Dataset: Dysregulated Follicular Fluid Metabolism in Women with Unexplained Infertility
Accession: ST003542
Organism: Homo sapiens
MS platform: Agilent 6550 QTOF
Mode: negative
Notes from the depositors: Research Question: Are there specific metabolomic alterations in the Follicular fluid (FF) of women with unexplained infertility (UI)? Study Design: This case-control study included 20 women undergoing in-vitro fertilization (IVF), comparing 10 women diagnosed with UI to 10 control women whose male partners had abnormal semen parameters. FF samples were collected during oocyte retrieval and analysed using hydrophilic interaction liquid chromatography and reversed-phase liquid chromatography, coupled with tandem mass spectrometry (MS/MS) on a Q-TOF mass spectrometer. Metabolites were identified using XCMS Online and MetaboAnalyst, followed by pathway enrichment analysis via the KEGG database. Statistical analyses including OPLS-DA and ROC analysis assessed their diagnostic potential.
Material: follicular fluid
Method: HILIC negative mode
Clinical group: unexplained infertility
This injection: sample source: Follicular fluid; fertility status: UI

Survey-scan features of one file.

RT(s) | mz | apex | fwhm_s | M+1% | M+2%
587 | 276.1033 | 8.6e2 | 53 | - | -
587 | 723.1860 | 7.4e2 | 65 | - | -
587 | 360.0964 | 7.0e2 | 60 | - | -
592 | 258.9162 | 4.9e3 | 66 | - | -
592 | 363.1050 | 3.9e3 | 57 | - | -
592 | 353.1376 | 3.9e3 | 109 | 23 | -
592 | 200.0523 | 3.2e3 | 32 | - | -
592 | 399.1073 | 3.2e3 | 86 | - | -
592 | 136.8884 | 3.0e3 | 207 | - | -
592 | 413.1042 | 3.0e3 | 81 | - | -
592 | 130.8860 | 2.7e3 | 43 | - | -
592 | 255.0461 | 2.5e3 | 37 | - | -
592 | 208.9296 | 2.1e3 | 34 | - | -
592 | 193.0312 | 2.0e3 | 86 | - | -
592 | 154.9438 | 2.0e3 | 138 | - | -
592 | 288.0628 | 2.0e3 | 208 | - | -
592 | 230.0987 | 2.0e3 | 62 | - | -
592 | 277.0864 | 1.9e3 | 72 | - | -
592 | 177.0191 | 1.9e3 | 130 | - | -
592 | 218.0988 | 1.7e3 | 32 | - | -
592 | 167.0174 | 1.6e3 | 94 | - | -
592 | 415.1084 | 1.4e3 | 44 | - | -
592 | 349.1529 | 1.4e3 | 46 | - | -
592 | 395.0923 | 1.3e3 | 74 | - | -
592 | 369.0251 | 1.3e3 | 173 | - | -
592 | 208.0573 | 1.2e3 | 37 | - | -
592 | 141.0621 | 1.2e3 | 96 | - | -
592 | 257.9193 | 1.2e3 | 71 | - | -
592 | 267.0598 | 1.2e3 | 45 | - | -
592 | 365.0664 | 1.2e3 | 36 | - | -
592 | 375.0855 | 1.2e3 | 154 | - | -
592 | 402.1292 | 1.2e3 | 111 | - | -
592 | 435.1223 | 1.2e3 | 43 | - | -
592 | 351.1589 | 1.1e3 | 41 | - | -
592 | 298.0298 | 1.1e3 | 161 | - | -
592 | 407.0972 | 1.1e3 | 57 | - | -
592 | 311.0726 | 1.1e3 | 32 | - | -
592 | 565.1490 | 1.0e3 | 57 | - | -
592 | 381.1307 | 9.6e2 | 56 | - | -
592 | 310.0871 | 9.3e2 | 32 | - | -
